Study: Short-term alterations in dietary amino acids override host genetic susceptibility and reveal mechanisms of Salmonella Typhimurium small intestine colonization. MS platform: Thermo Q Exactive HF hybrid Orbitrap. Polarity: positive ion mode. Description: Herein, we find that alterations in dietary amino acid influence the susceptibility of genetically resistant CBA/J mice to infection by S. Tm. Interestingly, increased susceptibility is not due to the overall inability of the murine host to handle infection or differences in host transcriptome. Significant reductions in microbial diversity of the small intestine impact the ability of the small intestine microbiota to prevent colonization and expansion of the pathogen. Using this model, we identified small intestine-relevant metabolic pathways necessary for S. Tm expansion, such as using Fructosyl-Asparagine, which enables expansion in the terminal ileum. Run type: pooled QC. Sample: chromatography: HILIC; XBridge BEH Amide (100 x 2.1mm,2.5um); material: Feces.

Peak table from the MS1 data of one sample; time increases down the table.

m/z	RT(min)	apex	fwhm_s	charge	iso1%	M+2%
372.3471	1.54	3.5e6	4	1	24	-
100.0758	1.54	2.7e6	1	-	-	-
334.2740	1.54	2.3e6	6	1	25	-
498.3460	1.54	2.2e6	4	-	-	-
456.3318	1.54	2.0e6	3	1	34	-
348.2965	1.54	2.0e6	3	-	-	-
482.3239	1.54	1.9e6	4	-	-	-
612.4104	1.54	1.3e6	3	1	35	-
478.2926	1.54	1.3e6	4	-	-	-
436.3783	1.54	1.1e6	3	1	31	-
430.3163	1.54	1.0e6	4	1	31	-
642.4211	1.54	9.7e5	3	1	37	-
306.2426	1.54	9.2e5	4	1	31	-
530.3147	1.54	7.7e5	4	-	-	-
468.3684	1.54	7.5e5	3	1	34	-
579.3900	1.54	7.4e5	3	1	43	-
489.1392	1.54	7.0e5	3	-	-	-
116.0705	1.54	5.8e5	7	-	-	-
383.3305	1.54	5.8e5	3	-	-	-
548.3711	1.54	5.7e5	4	-	-	-
377.2089	1.54	5.7e5	4	-	-	-
401.3413	1.54	5.7e5	3	-	-	-
494.3474	1.54	5.7e5	3	1	40	-
429.3727	1.54	5.5e5	3	1	37	-
364.3206	1.54	5.5e5	4	-	-	-
428.3007	1.54	5.4e5	4	-	-	-
343.2954	1.54	5.3e5	3	-	-	-
480.3084	1.54	5.3e5	5	-	-	-
87.0740	1.54	5.0e5	3	-	-	-
650.4389	1.54	5.0e5	4	1	44	-
415.3571	1.54	4.5e5	4	-	-	-
363.3084	1.54	4.3e5	3	-	-	-
548.3252	1.55	3.3e6	3	1	29	-
86.8232	1.55	2.7e6	4	-	-	-
593.3334	1.55	2.6e6	4	-	-	-
498.3787	1.55	1.8e6	3	1	32	-
144.9822	1.55	1.5e6	3	-	-	-
86.8241	1.55	1.5e6	4	-	-	-
482.3474	1.55	1.4e6	4	1	25	-
517.3111	1.55	1.3e6	3	-	-	-
454.2926	1.55	1.2e6	3	-	-	-
518.3240	1.55	1.2e6	2	-	-	-
510.3556	1.55	1.2e6	4	-	-	-
170.1176	1.55	1.2e6	4	-	-	-
346.2922	1.55	1.1e6	4	-	-	-
545.3431	1.55	1.0e6	4	1	42	-
348.9435	1.55	9.4e5	3	-	-	-
345.6645	1.55	8.9e5	4	2	54	-
189.1485	1.55	7.9e5	4	-	-	-
640.4053	1.55	7.8e5	3	1	47	-
470.3838	1.55	5.6e5	4	-	-	-
538.3196	1.55	5.5e5	3	1	55	-
285.2060	1.55	5.4e5	3	-	-	-
188.1282	1.55	5.2e5	4	-	-	-
85.0288	1.55	4.7e5	3	-	-	-
500.2838	1.55	4.2e5	5	-	-	-
420.2744	1.55	4.2e5	3	-	-	-
272.2583	1.55	4.2e5	4	-	-	-
406.3313	1.55	4.1e5	4	-	-	-
480.2778	1.55	3.6e6	5	-	-	-
598.4323	1.55	2.4e6	3	1	37	9
568.3398	1.55	2.2e6	5	1	40	-
342.3001	1.55	7.9e5	3	1	25	-
648.3740	1.55	7.8e5	3	-	-	-
146.9804	1.55	7.3e5	2	-	-	-
209.1384	1.55	6.8e5	2	-	-	-
386.3261	1.55	6.7e5	3	-	-	-
375.3294	1.55	6.6e5	3	-	-	-
428.2102	1.55	6.6e5	3	1	38	-
468.3085	1.55	6.3e5	4	-	-	-
561.3789	1.55	5.0e5	2	-	-	-
555.3459	1.55	4.7e5	4	1	46	-
374.3627	1.55	4.7e5	2	-	-	-
344.2797	1.55	4.6e5	4	-	-	-
578.3361	1.55	4.4e5	3	-	-	-
547.3131	1.55	4.4e5	3	-	-	-
562.3044	1.55	4.3e5	3	-	-	-
571.3410	1.55	4.3e5	4	-	-	-
484.3633	1.55	2.1e6	3	1	32	-
525.3744	1.55	1.8e6	4	-	-	-
114.0913	1.55	1.7e6	3	-	-	-
591.3177	1.55	1.6e6	4	1	41	-
359.3711	1.55	1.5e6	4	1	15	-
459.1285	1.55	1.2e6	4	1	31	-
171.1380	1.55	1.0e6	4	-	-	-
535.3493	1.55	7.3e5	3	-	-	-
223.1541	1.55	6.2e5	4	-	-	-
483.3275	1.55	6.2e5	3	-	-	-
378.3003	1.55	5.8e5	3	1	35	-
111.0916	1.55	5.4e5	3	-	-	-
458.3475	1.55	4.4e5	4	-	-	-
523.3589	1.56	3.2e6	4	-	-	-
544.3398	1.56	3.2e6	4	-	-	-
516.3004	1.56	1.8e6	4	-	-	-
536.3251	1.56	1.2e6	4	1	45	-
594.3376	1.56	9.4e5	3	-	-	-
575.3358	1.56	8.6e5	3	-	-	-
626.4262	1.56	7.4e5	3	-	-	-
542.3242	1.56	7.0e5	4	-	-	-
480.3319	1.56	6.7e5	4	-	-	-
